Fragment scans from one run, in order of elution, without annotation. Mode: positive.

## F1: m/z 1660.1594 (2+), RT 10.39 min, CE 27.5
- mass = 2069.5051, intensity = 12
- mass = 858.5930, intensity = 19
- mass = 857.5809, intensity = 47
- mass = 856.5868, intensity = 50
- mass = 834.5994, intensity = 19
- mass = 798.5187, intensity = 22
- mass = 797.5133, intensity = 53
- mass = 757.5580, intensity = 19
- mass = 675.5284, intensity = 15
- mass = 674.5206, intensity = 53
- mass = 673.5197, intensity = 100
- mass = 573.4933, intensity = 10
- mass = 506.1252, intensity = 9
- mass = 344.0555, intensity = 9

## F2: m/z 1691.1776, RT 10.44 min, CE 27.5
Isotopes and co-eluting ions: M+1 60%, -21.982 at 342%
- mass = 857.5867, intensity = 10
- mass = 856.5861, intensity = 19
- mass = 798.5146, intensity = 19
- mass = 797.5117, intensity = 35
- mass = 674.5224, intensity = 45
- mass = 673.5187, intensity = 100
- mass = 673.4001, intensity = 3
- mass = 652.5436, intensity = 4
- mass = 651.5361, intensity = 10
- mass = 513.2418, intensity = 4
- mass = 198.0890, intensity = 5
- mass = 146.9821, intensity = 23

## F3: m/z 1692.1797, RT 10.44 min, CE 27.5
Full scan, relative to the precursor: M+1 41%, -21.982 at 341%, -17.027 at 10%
- mass = 858.5891, intensity = 6
- mass = 857.5923, intensity = 19
- mass = 856.5867, intensity = 17
- mass = 799.5187, intensity = 13
- mass = 798.5184, intensity = 28
- mass = 797.5133, intensity = 29
- mass = 675.5269, intensity = 24
- mass = 674.5217, intensity = 93
- mass = 673.5189, intensity = 100
- mass = 652.5413, intensity = 10
- mass = 651.5398, intensity = 10
- mass = 513.2383, intensity = 4
- mass = 198.0896, intensity = 6
- mass = 146.9822, intensity = 35

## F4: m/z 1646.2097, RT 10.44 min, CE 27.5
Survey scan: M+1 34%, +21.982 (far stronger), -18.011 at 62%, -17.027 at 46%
- mass = 1606.7336, intensity = 2
- mass = 1123.7601, intensity = 3
- mass = 857.5783, intensity = 2
- mass = 797.5182, intensity = 4
- mass = 758.8541, intensity = 3
- mass = 674.5203, intensity = 4
- mass = 673.5184, intensity = 9
- mass = 574.4923, intensity = 4
- mass = 478.3332, intensity = 3
- mass = 198.0889, intensity = 3
- mass = 185.0770, intensity = 10
- mass = 184.0737, intensity = 100
- mass = 146.9816, intensity = 6
- mass = 124.9996, intensity = 3

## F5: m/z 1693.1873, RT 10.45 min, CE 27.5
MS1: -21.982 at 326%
- mass = 858.5977, intensity = 16
- mass = 857.5897, intensity = 19
- mass = 856.5934, intensity = 15
- mass = 799.5246, intensity = 20
- mass = 798.5183, intensity = 33
- mass = 797.5139, intensity = 26
- mass = 676.5284, intensity = 19
- mass = 675.5252, intensity = 58
- mass = 674.5230, intensity = 100
- mass = 673.5184, intensity = 69
- mass = 652.5403, intensity = 13
- mass = 599.5043, intensity = 13
- mass = 198.0891, intensity = 12
- mass = 146.9820, intensity = 41

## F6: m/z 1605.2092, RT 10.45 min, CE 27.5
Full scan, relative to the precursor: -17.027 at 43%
- mass = 798.5180, intensity = 7
- mass = 797.5188, intensity = 12
- mass = 783.5747, intensity = 6
- mass = 782.5742, intensity = 5
- mass = 723.5034, intensity = 7
- mass = 674.5162, intensity = 17
- mass = 673.5193, intensity = 23
- mass = 599.5100, intensity = 9
- mass = 574.4954, intensity = 5
- mass = 573.4886, intensity = 5
- mass = 198.0895, intensity = 7
- mass = 185.0773, intensity = 5
- mass = 184.0739, intensity = 100
- mass = 146.9824, intensity = 27

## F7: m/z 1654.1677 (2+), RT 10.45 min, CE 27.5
- mass = 857.5959, intensity = 27
- mass = 856.5837, intensity = 62
- mass = 799.5226, intensity = 9
- mass = 798.5195, intensity = 21
- mass = 797.5104, intensity = 57
- mass = 783.5693, intensity = 12
- mass = 782.5692, intensity = 32
- mass = 724.5166, intensity = 7
- mass = 723.4974, intensity = 13
- mass = 674.5223, intensity = 35
- mass = 673.6229, intensity = 10
- mass = 673.5191, intensity = 100
- mass = 600.5159, intensity = 7
- mass = 599.5071, intensity = 23

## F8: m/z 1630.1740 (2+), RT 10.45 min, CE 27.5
- mass = 2898.8423, intensity = 33
- mass = 2639.4514, intensity = 30
- mass = 2380.4248, intensity = 36
- mass = 857.5953, intensity = 55
- mass = 856.5858, intensity = 74
- mass = 797.5144, intensity = 59
- mass = 782.5745, intensity = 83
- mass = 723.4966, intensity = 61
- mass = 674.5225, intensity = 65
- mass = 673.5224, intensity = 100
- mass = 599.5040, intensity = 87
- mass = 573.4905, intensity = 22
- mass = 542.9623, intensity = 23
- mass = 320.7871, intensity = 20

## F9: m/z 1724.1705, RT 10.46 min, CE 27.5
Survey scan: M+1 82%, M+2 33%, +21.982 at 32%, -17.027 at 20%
- mass = 771.3095, intensity = 6
- mass = 673.5289, intensity = 5
- mass = 581.2411, intensity = 6
- mass = 519.5368, intensity = 6
- mass = 507.6917, intensity = 10
- mass = 507.6236, intensity = 7
- mass = 407.9496, intensity = 6
- mass = 400.2307, intensity = 7
- mass = 371.0152, intensity = 5
- mass = 320.8687, intensity = 5
- mass = 282.7219, intensity = 5
- mass = 184.0738, intensity = 100
- mass = 146.9822, intensity = 7
- mass = 124.9996, intensity = 5

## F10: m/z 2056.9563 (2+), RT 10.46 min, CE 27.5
- mass = 3781.8533, intensity = 36
- mass = 3338.2930, intensity = 32
- mass = 2944.7449, intensity = 32
- mass = 950.9136, intensity = 27
- mass = 857.5925, intensity = 35
- mass = 856.5905, intensity = 82
- mass = 798.5137, intensity = 36
- mass = 797.5122, intensity = 48
- mass = 783.5618, intensity = 27
- mass = 782.5716, intensity = 58
- mass = 674.5270, intensity = 61
- mass = 673.5171, intensity = 100
- mass = 651.5300, intensity = 25
- mass = 599.4997, intensity = 28

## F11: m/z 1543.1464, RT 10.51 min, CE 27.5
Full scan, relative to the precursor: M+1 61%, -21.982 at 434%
- mass = 783.5731, intensity = 29
- mass = 782.5693, intensity = 40
- mass = 724.4988, intensity = 28
- mass = 723.4956, intensity = 47
- mass = 600.5063, intensity = 42
- mass = 599.5028, intensity = 79
- mass = 578.5245, intensity = 17
- mass = 577.5208, intensity = 27
- mass = 467.2566, intensity = 3
- mass = 198.0897, intensity = 9
- mass = 184.0739, intensity = 17
- mass = 147.9856, intensity = 2
- mass = 146.9822, intensity = 100

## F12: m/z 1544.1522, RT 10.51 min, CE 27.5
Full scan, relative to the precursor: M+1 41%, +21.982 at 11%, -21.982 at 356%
- mass = 784.5778, intensity = 19
- mass = 783.5725, intensity = 40
- mass = 782.5681, intensity = 32
- mass = 725.4990, intensity = 16
- mass = 724.4992, intensity = 39
- mass = 723.4944, intensity = 32
- mass = 601.5079, intensity = 24
- mass = 600.5060, intensity = 62
- mass = 599.5029, intensity = 59
- mass = 578.5249, intensity = 20
- mass = 577.5215, intensity = 24
- mass = 198.0895, intensity = 9
- mass = 184.0739, intensity = 100
- mass = 146.9822, intensity = 82

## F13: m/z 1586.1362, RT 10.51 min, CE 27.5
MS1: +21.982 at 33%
- mass = 760.5866, intensity = 4
- mass = 599.5110, intensity = 3
- mass = 184.0740, intensity = 100
- mass = 146.9823, intensity = 3
- mass = 124.9997, intensity = 3

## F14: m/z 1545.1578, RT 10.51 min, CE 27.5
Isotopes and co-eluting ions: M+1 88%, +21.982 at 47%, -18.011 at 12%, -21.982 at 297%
- mass = 784.5712, intensity = 8
- mass = 783.5751, intensity = 10
- mass = 782.5721, intensity = 6
- mass = 725.5015, intensity = 9
- mass = 724.4996, intensity = 15
- mass = 723.4999, intensity = 5
- mass = 601.5110, intensity = 13
- mass = 600.5083, intensity = 19
- mass = 599.5034, intensity = 13
- mass = 578.5246, intensity = 9
- mass = 577.5225, intensity = 5
- mass = 185.0777, intensity = 6
- mass = 184.0739, intensity = 100
- mass = 146.9823, intensity = 29

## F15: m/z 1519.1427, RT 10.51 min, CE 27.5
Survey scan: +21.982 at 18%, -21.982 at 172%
- mass = 760.5876, intensity = 4
- mass = 599.4985, intensity = 2
- mass = 198.0905, intensity = 2
- mass = 185.0782, intensity = 3
- mass = 184.0740, intensity = 100
- mass = 146.9823, intensity = 6
- mass = 125.0004, intensity = 3

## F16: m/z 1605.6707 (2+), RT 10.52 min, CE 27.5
- mass = 834.5985, intensity = 34
- mass = 783.5681, intensity = 53
- mass = 782.5690, intensity = 75
- mass = 723.4987, intensity = 64
- mass = 674.5272, intensity = 66
- mass = 673.5220, intensity = 100
- mass = 600.5073, intensity = 39
- mass = 599.5043, intensity = 43

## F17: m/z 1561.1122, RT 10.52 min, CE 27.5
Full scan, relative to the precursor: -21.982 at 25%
- mass = 692.6080, intensity = 5
- mass = 479.7512, intensity = 6
- mass = 324.1556, intensity = 4
- mass = 256.3294, intensity = 3
- mass = 253.5005, intensity = 3
- mass = 224.6234, intensity = 4
- mass = 211.0226, intensity = 4
- mass = 185.0768, intensity = 6
- mass = 184.0740, intensity = 100
- mass = 151.6200, intensity = 3
- mass = 146.9820, intensity = 6
- mass = 126.8543, intensity = 3
- mass = 121.3315, intensity = 2
- mass = 117.9016, intensity = 3

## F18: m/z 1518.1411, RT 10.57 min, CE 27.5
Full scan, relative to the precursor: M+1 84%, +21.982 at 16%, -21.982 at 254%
- mass = 783.5722, intensity = 3
- mass = 782.5608, intensity = 2
- mass = 758.5703, intensity = 2
- mass = 723.4995, intensity = 3
- mass = 698.4799, intensity = 2
- mass = 600.5018, intensity = 3
- mass = 599.4986, intensity = 3
- mass = 574.4923, intensity = 2
- mass = 198.0897, intensity = 4
- mass = 184.0739, intensity = 100
- mass = 146.9823, intensity = 13

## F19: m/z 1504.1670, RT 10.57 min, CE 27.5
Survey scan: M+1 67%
- mass = 744.5876, intensity = 3
- mass = 184.0739, intensity = 100
- mass = 125.0004, intensity = 3

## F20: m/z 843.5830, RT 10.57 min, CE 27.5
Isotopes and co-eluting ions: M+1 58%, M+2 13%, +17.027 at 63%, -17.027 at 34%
- mass = 828.9993, intensity = 18
- mass = 141.1156, intensity = 14
- mass = 91.9557, intensity = 34
- mass = 91.9494, intensity = 100

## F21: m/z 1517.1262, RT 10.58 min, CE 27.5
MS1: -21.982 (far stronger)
- mass = 782.5648, intensity = 14
- mass = 756.5469, intensity = 18
- mass = 724.4952, intensity = 19
- mass = 723.4907, intensity = 22
- mass = 698.4827, intensity = 12
- mass = 697.4720, intensity = 27
- mass = 600.5045, intensity = 17
- mass = 599.5020, intensity = 49
- mass = 574.4841, intensity = 15
- mass = 573.4826, intensity = 32
- mass = 551.5028, intensity = 13
- mass = 198.0896, intensity = 15
- mass = 184.0743, intensity = 84
- mass = 146.9822, intensity = 100

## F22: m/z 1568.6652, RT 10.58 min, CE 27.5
- mass = 808.5830, intensity = 4
- mass = 783.5754, intensity = 5
- mass = 782.5695, intensity = 12
- mass = 749.5135, intensity = 5
- mass = 724.4987, intensity = 5
- mass = 723.4984, intensity = 13
- mass = 673.5186, intensity = 4
- mass = 625.5231, intensity = 13
- mass = 600.5123, intensity = 5
- mass = 599.5023, intensity = 24
- mass = 577.5185, intensity = 9
- mass = 198.0894, intensity = 6
- mass = 184.0739, intensity = 100
- mass = 146.9822, intensity = 22

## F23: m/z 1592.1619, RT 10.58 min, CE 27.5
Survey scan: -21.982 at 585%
- mass = 1202.3246, intensity = 28
- mass = 773.5081, intensity = 27
- mass = 687.5870, intensity = 36
- mass = 649.5217, intensity = 84
- mass = 599.5106, intensity = 80
- mass = 507.9602, intensity = 24
- mass = 507.7095, intensity = 31
- mass = 507.6278, intensity = 37
- mass = 447.4138, intensity = 23
- mass = 367.3022, intensity = 22
- mass = 322.2147, intensity = 21
- mass = 184.0743, intensity = 100
- mass = 183.2843, intensity = 19
- mass = 146.9823, intensity = 62

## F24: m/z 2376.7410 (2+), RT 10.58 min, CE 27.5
- mass = 3678.1309, intensity = 15
- mass = 1427.2577, intensity = 14
- mass = 856.5865, intensity = 29
- mass = 797.5136, intensity = 21
- mass = 783.5733, intensity = 31
- mass = 782.5717, intensity = 100
- mass = 724.5118, intensity = 11
- mass = 723.4932, intensity = 51
- mass = 674.5214, intensity = 12
- mass = 673.5225, intensity = 26
- mass = 599.4982, intensity = 42
- mass = 537.6417, intensity = 10
- mass = 495.6227, intensity = 9

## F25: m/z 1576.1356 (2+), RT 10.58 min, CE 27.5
- mass = 1602.6459, intensity = 11
- mass = 1595.4042, intensity = 12
- mass = 783.5680, intensity = 15
- mass = 782.5693, intensity = 100
- mass = 724.4978, intensity = 16
- mass = 723.4922, intensity = 62
- mass = 600.5084, intensity = 9
- mass = 599.5030, intensity = 53
- mass = 577.5247, intensity = 23
- mass = 539.5412, intensity = 10
- mass = 492.8297, intensity = 9
- mass = 298.5024, intensity = 8
- mass = 296.0041, intensity = 7
- mass = 246.9630, intensity = 7

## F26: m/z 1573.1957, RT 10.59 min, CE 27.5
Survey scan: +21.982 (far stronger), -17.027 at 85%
- mass = 599.5074, intensity = 7
- mass = 512.2553, intensity = 3
- mass = 227.7162, intensity = 2
- mass = 198.0881, intensity = 4
- mass = 186.0779, intensity = 3
- mass = 185.0770, intensity = 10
- mass = 184.0739, intensity = 100
- mass = 168.1787, intensity = 2
- mass = 146.9819, intensity = 4
- mass = 124.9998, intensity = 3

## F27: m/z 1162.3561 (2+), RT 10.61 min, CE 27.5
- mass = 783.5717, intensity = 30
- mass = 782.5698, intensity = 96
- mass = 724.4990, intensity = 23
- mass = 723.4956, intensity = 79
- mass = 600.5065, intensity = 30
- mass = 599.5027, intensity = 100
- mass = 578.5239, intensity = 10
- mass = 577.5202, intensity = 34
- mass = 467.2556, intensity = 4
- mass = 198.0897, intensity = 5

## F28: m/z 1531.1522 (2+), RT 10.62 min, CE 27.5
- mass = 1521.1693, intensity = 7
- mass = 784.5761, intensity = 7
- mass = 783.5709, intensity = 44
- mass = 782.5688, intensity = 100
- mass = 761.5913, intensity = 23
- mass = 760.5856, intensity = 49
- mass = 724.4981, intensity = 29
- mass = 723.4953, intensity = 63
- mass = 600.5071, intensity = 26
- mass = 599.5030, intensity = 72
- mass = 578.5229, intensity = 9
- mass = 577.5211, intensity = 23
- mass = 504.3468, intensity = 23
- mass = 478.3310, intensity = 11

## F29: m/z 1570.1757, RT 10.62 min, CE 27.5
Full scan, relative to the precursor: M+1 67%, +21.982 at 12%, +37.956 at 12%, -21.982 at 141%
- mass = 1449.5665, intensity = 2
- mass = 782.5731, intensity = 3
- mass = 723.4999, intensity = 3
- mass = 599.5079, intensity = 4
- mass = 198.0896, intensity = 3
- mass = 185.0776, intensity = 7
- mass = 184.0740, intensity = 100
- mass = 146.9820, intensity = 4
- mass = 124.9998, intensity = 3

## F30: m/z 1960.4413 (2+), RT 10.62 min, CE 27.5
- mass = 857.5947, intensity = 10
- mass = 856.5880, intensity = 24
- mass = 798.5184, intensity = 7
- mass = 797.5175, intensity = 16
- mass = 784.5821, intensity = 9
- mass = 783.5707, intensity = 46
- mass = 782.5692, intensity = 100
- mass = 724.4989, intensity = 23
- mass = 723.4955, intensity = 61
- mass = 674.5258, intensity = 13
- mass = 673.5205, intensity = 21
- mass = 600.5074, intensity = 22
- mass = 599.5016, intensity = 60
- mass = 577.5221, intensity = 21

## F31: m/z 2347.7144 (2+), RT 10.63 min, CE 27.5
- mass = 3045.9695, intensity = 10
- mass = 1829.2018, intensity = 11
- mass = 1542.1423, intensity = 14
- mass = 784.5750, intensity = 9
- mass = 783.5737, intensity = 56
- mass = 782.5681, intensity = 100
- mass = 774.6055, intensity = 10
- mass = 760.5725, intensity = 9
- mass = 724.5052, intensity = 29
- mass = 723.4952, intensity = 54
- mass = 600.5068, intensity = 23
- mass = 599.5023, intensity = 47
- mass = 578.5217, intensity = 9
- mass = 577.5209, intensity = 20

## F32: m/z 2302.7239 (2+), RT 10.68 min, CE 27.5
- mass = 1543.1637, intensity = 6
- mass = 1542.1547, intensity = 10
- mass = 783.5727, intensity = 22
- mass = 782.5695, intensity = 100
- mass = 774.6017, intensity = 4
- mass = 724.5007, intensity = 12
- mass = 723.4958, intensity = 51
- mass = 600.5049, intensity = 9
- mass = 599.5028, intensity = 47
- mass = 577.5212, intensity = 13

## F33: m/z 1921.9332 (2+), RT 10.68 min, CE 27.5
- mass = 1543.1526, intensity = 6
- mass = 1542.1461, intensity = 7
- mass = 784.5733, intensity = 4
- mass = 783.5731, intensity = 32
- mass = 782.5694, intensity = 100
- mass = 774.6084, intensity = 2
- mass = 724.4997, intensity = 16
- mass = 723.4958, intensity = 55
- mass = 600.5060, intensity = 14
- mass = 599.5029, intensity = 56
- mass = 578.5240, intensity = 4
- mass = 577.5209, intensity = 15
- mass = 467.2553, intensity = 2

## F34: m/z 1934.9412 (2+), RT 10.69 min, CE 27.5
- mass = 1542.1493, intensity = 5
- mass = 809.5875, intensity = 7
- mass = 808.5847, intensity = 23
- mass = 783.5725, intensity = 31
- mass = 782.5693, intensity = 100
- mass = 749.5123, intensity = 14
- mass = 724.4988, intensity = 16
- mass = 723.4959, intensity = 54
- mass = 626.5188, intensity = 5
- mass = 625.5197, intensity = 14
- mass = 600.5074, intensity = 15
- mass = 599.5033, intensity = 56
- mass = 578.5258, intensity = 4
- mass = 577.5209, intensity = 17

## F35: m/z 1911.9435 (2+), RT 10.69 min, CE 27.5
- mass = 1612.1729, intensity = 4
- mass = 1543.1598, intensity = 6
- mass = 1542.1544, intensity = 12
- mass = 1520.1691, intensity = 8
- mass = 1333.8564, intensity = 4
- mass = 783.5693, intensity = 31
- mass = 782.5689, intensity = 100
- mass = 761.5942, intensity = 10
- mass = 760.5865, intensity = 36
- mass = 724.5017, intensity = 15
- mass = 723.4955, intensity = 54
- mass = 600.5012, intensity = 17
- mass = 599.5021, intensity = 43
- mass = 577.5229, intensity = 15

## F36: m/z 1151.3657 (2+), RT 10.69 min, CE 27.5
- mass = 1256.1562, intensity = 8
- mass = 1245.6525, intensity = 8
- mass = 783.5860, intensity = 16
- mass = 782.5730, intensity = 24
- mass = 723.4951, intensity = 14
- mass = 599.5089, intensity = 27
- mass = 577.5202, intensity = 12
- mass = 560.7438, intensity = 7
- mass = 517.5292, intensity = 6
- mass = 485.9181, intensity = 6
- mass = 483.7832, intensity = 6
- mass = 449.7384, intensity = 5
- mass = 386.4553, intensity = 6
- mass = 184.0740, intensity = 100

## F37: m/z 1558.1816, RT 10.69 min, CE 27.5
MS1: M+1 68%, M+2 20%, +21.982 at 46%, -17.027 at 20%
- mass = 798.5416, intensity = 3
- mass = 782.5702, intensity = 4
- mass = 760.5833, intensity = 3
- mass = 739.4705, intensity = 4
- mass = 723.4941, intensity = 6
- mass = 626.5255, intensity = 4
- mass = 625.5236, intensity = 3
- mass = 600.5083, intensity = 6
- mass = 599.5042, intensity = 7
- mass = 198.0896, intensity = 4
- mass = 184.0739, intensity = 100
- mass = 162.9555, intensity = 3
- mass = 146.9824, intensity = 10
- mass = 124.9997, intensity = 3

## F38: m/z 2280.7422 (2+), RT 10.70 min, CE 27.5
- mass = 1520.1633, intensity = 13
- mass = 1369.8302, intensity = 8
- mass = 782.5750, intensity = 12
- mass = 761.5937, intensity = 21
- mass = 760.5883, intensity = 100
- mass = 516.8466, intensity = 7
- mass = 477.4185, intensity = 7

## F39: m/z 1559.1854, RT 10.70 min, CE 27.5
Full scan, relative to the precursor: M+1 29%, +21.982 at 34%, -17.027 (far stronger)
- mass = 1309.3374, intensity = 3
- mass = 842.5344, intensity = 3
- mass = 782.5778, intensity = 4
- mass = 723.4952, intensity = 4
- mass = 600.5082, intensity = 4
- mass = 599.5041, intensity = 6
- mass = 545.6234, intensity = 3
- mass = 507.7079, intensity = 3
- mass = 507.6309, intensity = 3
- mass = 198.0897, intensity = 4
- mass = 185.0770, intensity = 6
- mass = 184.0739, intensity = 100
- mass = 162.9551, intensity = 3
- mass = 146.9818, intensity = 8

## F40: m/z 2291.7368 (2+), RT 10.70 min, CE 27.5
- mass = 2035.0541, intensity = 14
- mass = 783.5756, intensity = 52
- mass = 782.5731, intensity = 100
- mass = 760.5935, intensity = 26
- mass = 724.5028, intensity = 14
- mass = 723.4934, intensity = 60
- mass = 600.5092, intensity = 21
- mass = 599.5038, intensity = 43
- mass = 577.5225, intensity = 15
- mass = 505.2957, intensity = 10

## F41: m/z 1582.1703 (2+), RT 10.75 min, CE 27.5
- mass = 833.5900, intensity = 31
- mass = 832.5810, intensity = 42
- mass = 810.6019, intensity = 42
- mass = 808.5853, intensity = 28
- mass = 783.5744, intensity = 55
- mass = 782.5711, intensity = 92
- mass = 773.5085, intensity = 70
- mass = 724.5021, intensity = 32
- mass = 723.4924, intensity = 62
- mass = 650.5235, intensity = 45
- mass = 649.5191, intensity = 100
- mass = 600.5069, intensity = 32
- mass = 599.5024, intensity = 71
- mass = 577.5237, intensity = 28

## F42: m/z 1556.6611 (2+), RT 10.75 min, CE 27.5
- mass = 832.5801, intensity = 25
- mass = 808.5739, intensity = 19
- mass = 783.5761, intensity = 48
- mass = 782.5670, intensity = 100
- mass = 760.5864, intensity = 30
- mass = 724.5060, intensity = 26
- mass = 723.5015, intensity = 68
- mass = 649.5155, intensity = 27
- mass = 625.5181, intensity = 17
- mass = 600.5082, intensity = 24
- mass = 599.5012, intensity = 97
- mass = 577.5236, intensity = 17
- mass = 504.3497, intensity = 18
- mass = 498.6633, intensity = 14

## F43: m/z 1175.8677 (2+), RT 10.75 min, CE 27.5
- mass = 2059.1028, intensity = 29
- mass = 808.5903, intensity = 43
- mass = 783.5751, intensity = 54
- mass = 782.5689, intensity = 88
- mass = 750.5201, intensity = 26
- mass = 749.5205, intensity = 31
- mass = 724.5009, intensity = 50
- mass = 723.4985, intensity = 77
- mass = 639.0792, intensity = 26
- mass = 600.5030, intensity = 52
- mass = 599.5058, intensity = 100
- mass = 577.5294, intensity = 29
- mass = 531.7886, intensity = 24
- mass = 184.0742, intensity = 90

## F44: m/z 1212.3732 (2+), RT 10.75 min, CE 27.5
- mass = 833.5895, intensity = 15
- mass = 832.5847, intensity = 39
- mass = 783.5757, intensity = 6
- mass = 782.5692, intensity = 22
- mass = 774.5177, intensity = 13
- mass = 773.5134, intensity = 45
- mass = 724.5007, intensity = 5
- mass = 723.4939, intensity = 18
- mass = 650.5234, intensity = 24
- mass = 649.5190, intensity = 100
- mass = 627.5394, intensity = 8
- mass = 600.5030, intensity = 6
- mass = 599.5024, intensity = 23
- mass = 577.5228, intensity = 8

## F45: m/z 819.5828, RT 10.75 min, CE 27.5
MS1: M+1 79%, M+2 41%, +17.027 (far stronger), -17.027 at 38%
- mass = 606.1664, intensity = 17
- mass = 226.0077, intensity = 17
- mass = 193.2059, intensity = 15
- mass = 184.0738, intensity = 85
- mass = 155.0347, intensity = 15
- mass = 113.1024, intensity = 15
- mass = 91.9536, intensity = 100
- mass = 91.9474, intensity = 32
- mass = 66.9088, intensity = 13

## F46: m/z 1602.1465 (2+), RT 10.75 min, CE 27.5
- mass = 2485.1501, intensity = 17
- mass = 2330.1282, intensity = 20
- mass = 1406.4415, intensity = 16
- mass = 941.9677, intensity = 17
- mass = 939.7835, intensity = 16
- mass = 833.5923, intensity = 18
- mass = 810.6012, intensity = 100
- mass = 782.5769, intensity = 29
- mass = 724.4995, intensity = 12
- mass = 723.4969, intensity = 15
- mass = 650.5304, intensity = 18
- mass = 649.5193, intensity = 16
- mass = 599.5057, intensity = 18

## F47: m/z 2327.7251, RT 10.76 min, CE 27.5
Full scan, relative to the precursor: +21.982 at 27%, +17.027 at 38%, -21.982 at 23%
- mass = 955.3853, intensity = 43
- mass = 782.5699, intensity = 52
- mass = 723.4993, intensity = 43
- mass = 556.0798, intensity = 45
- mass = 380.7616, intensity = 34
- mass = 219.4616, intensity = 33
- mass = 184.0736, intensity = 100

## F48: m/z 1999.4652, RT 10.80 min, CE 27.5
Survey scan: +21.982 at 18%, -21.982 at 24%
- mass = 833.5895, intensity = 10
- mass = 832.5920, intensity = 22
- mass = 783.5734, intensity = 9
- mass = 782.5728, intensity = 11
- mass = 774.5211, intensity = 12
- mass = 773.5193, intensity = 23
- mass = 723.4972, intensity = 13
- mass = 650.5219, intensity = 26
- mass = 649.5202, intensity = 53
- mass = 599.5040, intensity = 20
- mass = 577.5244, intensity = 8
- mass = 198.0890, intensity = 12
- mass = 184.0739, intensity = 100
- mass = 146.9824, intensity = 30

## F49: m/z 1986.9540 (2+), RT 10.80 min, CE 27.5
- mass = 2260.4219, intensity = 17
- mass = 1409.3098, intensity = 17
- mass = 833.5871, intensity = 39
- mass = 832.5836, intensity = 90
- mass = 810.6017, intensity = 33
- mass = 808.5809, intensity = 24
- mass = 783.5738, intensity = 30
- mass = 782.5726, intensity = 59
- mass = 773.5051, intensity = 94
- mass = 760.5914, intensity = 30
- mass = 723.4988, intensity = 29
- mass = 650.5206, intensity = 33
- mass = 649.5169, intensity = 100
- mass = 599.5041, intensity = 35

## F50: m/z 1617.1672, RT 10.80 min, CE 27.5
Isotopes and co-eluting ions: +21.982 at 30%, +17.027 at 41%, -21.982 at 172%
- mass = 1596.7555, intensity = 9
- mass = 1596.3009, intensity = 12
- mass = 933.8085, intensity = 9
- mass = 832.5867, intensity = 30
- mass = 782.5710, intensity = 10
- mass = 773.5103, intensity = 35
- mass = 766.6660, intensity = 9
- mass = 723.4890, intensity = 13
- mass = 650.5242, intensity = 14
- mass = 649.5181, intensity = 100
- mass = 599.5067, intensity = 16
- mass = 507.7016, intensity = 14
- mass = 184.0738, intensity = 43
- mass = 146.9815, intensity = 25

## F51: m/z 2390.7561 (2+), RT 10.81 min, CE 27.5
- mass = 2743.3987, intensity = 20
- mass = 2556.4624, intensity = 22
- mass = 2198.8079, intensity = 29
- mass = 1368.9138, intensity = 19
- mass = 833.5936, intensity = 38
- mass = 832.5814, intensity = 75
- mass = 808.5930, intensity = 23
- mass = 782.5753, intensity = 41
- mass = 773.5161, intensity = 52
- mass = 772.4429, intensity = 17
- mass = 723.5040, intensity = 40
- mass = 650.5226, intensity = 35
- mass = 649.5214, intensity = 100
- mass = 599.5047, intensity = 34

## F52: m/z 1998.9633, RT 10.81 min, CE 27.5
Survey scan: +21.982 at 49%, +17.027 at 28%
- mass = 833.5894, intensity = 17
- mass = 832.5890, intensity = 32
- mass = 783.5630, intensity = 12
- mass = 782.5679, intensity = 26
- mass = 774.5181, intensity = 19
- mass = 773.5090, intensity = 42
- mass = 723.4925, intensity = 26
- mass = 651.5237, intensity = 18
- mass = 650.5223, intensity = 44
- mass = 649.5190, intensity = 100
- mass = 599.5003, intensity = 41
- mass = 198.0890, intensity = 16
- mass = 184.0740, intensity = 89
- mass = 146.9821, intensity = 55

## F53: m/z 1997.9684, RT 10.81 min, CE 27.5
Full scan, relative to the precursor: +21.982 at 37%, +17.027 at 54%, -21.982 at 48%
- mass = 1326.5394, intensity = 10
- mass = 1161.7688, intensity = 8
- mass = 833.5925, intensity = 10
- mass = 832.5831, intensity = 40
- mass = 782.5736, intensity = 22
- mass = 774.5180, intensity = 11
- mass = 773.5120, intensity = 45
- mass = 723.4981, intensity = 22
- mass = 650.5219, intensity = 27
- mass = 649.5191, intensity = 100
- mass = 599.5008, intensity = 35
- mass = 198.0882, intensity = 9
- mass = 184.0736, intensity = 49
- mass = 146.9821, intensity = 39

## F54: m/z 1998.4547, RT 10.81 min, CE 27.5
- mass = 833.5870, intensity = 20
- mass = 832.5862, intensity = 44
- mass = 782.5698, intensity = 21
- mass = 774.5131, intensity = 13
- mass = 773.5120, intensity = 43
- mass = 723.4937, intensity = 25
- mass = 650.5197, intensity = 38
- mass = 649.5184, intensity = 100
- mass = 627.5341, intensity = 9
- mass = 599.5018, intensity = 32
- mass = 577.5222, intensity = 10
- mass = 198.0891, intensity = 16
- mass = 184.0739, intensity = 51
- mass = 146.9819, intensity = 41

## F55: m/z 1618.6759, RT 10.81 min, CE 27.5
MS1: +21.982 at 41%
- mass = 833.5878, intensity = 11
- mass = 832.5872, intensity = 27
- mass = 808.5833, intensity = 16
- mass = 774.5137, intensity = 14
- mass = 773.5109, intensity = 41
- mass = 749.5087, intensity = 19
- mass = 650.5207, intensity = 31
- mass = 649.5195, intensity = 100
- mass = 627.5389, intensity = 9
- mass = 625.5183, intensity = 28
- mass = 599.5006, intensity = 14
- mass = 198.0889, intensity = 11
- mass = 184.0737, intensity = 33
- mass = 146.9822, intensity = 55

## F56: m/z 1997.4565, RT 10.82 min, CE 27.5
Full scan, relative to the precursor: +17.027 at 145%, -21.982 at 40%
- mass = 832.5898, intensity = 39
- mass = 782.5700, intensity = 21
- mass = 779.3497, intensity = 14
- mass = 774.5228, intensity = 15
- mass = 773.5180, intensity = 37
- mass = 650.5266, intensity = 18
- mass = 649.5200, intensity = 100
- mass = 599.5084, intensity = 31
- mass = 488.4389, intensity = 11
- mass = 375.6816, intensity = 11
- mass = 329.5970, intensity = 12
- mass = 198.0889, intensity = 13
- mass = 184.0741, intensity = 75
- mass = 146.9822, intensity = 29

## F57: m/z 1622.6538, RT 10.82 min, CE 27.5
- mass = 811.6063, intensity = 2
- mass = 185.0773, intensity = 10
- mass = 184.0739, intensity = 100
- mass = 125.0002, intensity = 3

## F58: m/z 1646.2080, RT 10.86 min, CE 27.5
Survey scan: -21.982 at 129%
- mass = 810.6104, intensity = 2
- mass = 651.5253, intensity = 3
- mass = 650.5210, intensity = 3
- mass = 649.5179, intensity = 2
- mass = 198.0894, intensity = 2
- mass = 185.0772, intensity = 2
- mass = 184.0739, intensity = 100
- mass = 125.0002, intensity = 4

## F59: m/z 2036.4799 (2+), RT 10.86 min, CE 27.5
- mass = 1642.1776, intensity = 6
- mass = 833.5887, intensity = 32
- mass = 832.5856, intensity = 98
- mass = 824.6160, intensity = 5
- mass = 810.6035, intensity = 21
- mass = 809.5908, intensity = 6
- mass = 808.5858, intensity = 13
- mass = 774.5140, intensity = 21
- mass = 773.5115, intensity = 67
- mass = 749.5148, intensity = 9
- mass = 650.5219, intensity = 30
- mass = 649.5193, intensity = 100
- mass = 627.5364, intensity = 7
- mass = 625.5179, intensity = 10

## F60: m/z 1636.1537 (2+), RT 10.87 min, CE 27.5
- mass = 1636.1527, intensity = 45
- mass = 1243.3674, intensity = 16
- mass = 1242.8503, intensity = 15
- mass = 1231.3397, intensity = 33
- mass = 1230.8625, intensity = 97
- mass = 1230.3719, intensity = 23
- mass = 864.5234, intensity = 23
- mass = 650.5199, intensity = 25
- mass = 649.5179, intensity = 27
- mass = 530.3634, intensity = 16
- mass = 527.3350, intensity = 22
- mass = 526.3322, intensity = 100
- mass = 506.3609, intensity = 51
- mass = 504.3488, intensity = 16

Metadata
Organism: Mus musculus
MS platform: Thermo Q Exactive Orbitrap
Study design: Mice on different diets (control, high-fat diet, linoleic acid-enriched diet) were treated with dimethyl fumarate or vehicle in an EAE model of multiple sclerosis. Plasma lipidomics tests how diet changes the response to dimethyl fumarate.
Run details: material: blood plasma; medium: control diet; treatment: dimethyl fumarate; sample source: Plasma; diet: ctrl
Title: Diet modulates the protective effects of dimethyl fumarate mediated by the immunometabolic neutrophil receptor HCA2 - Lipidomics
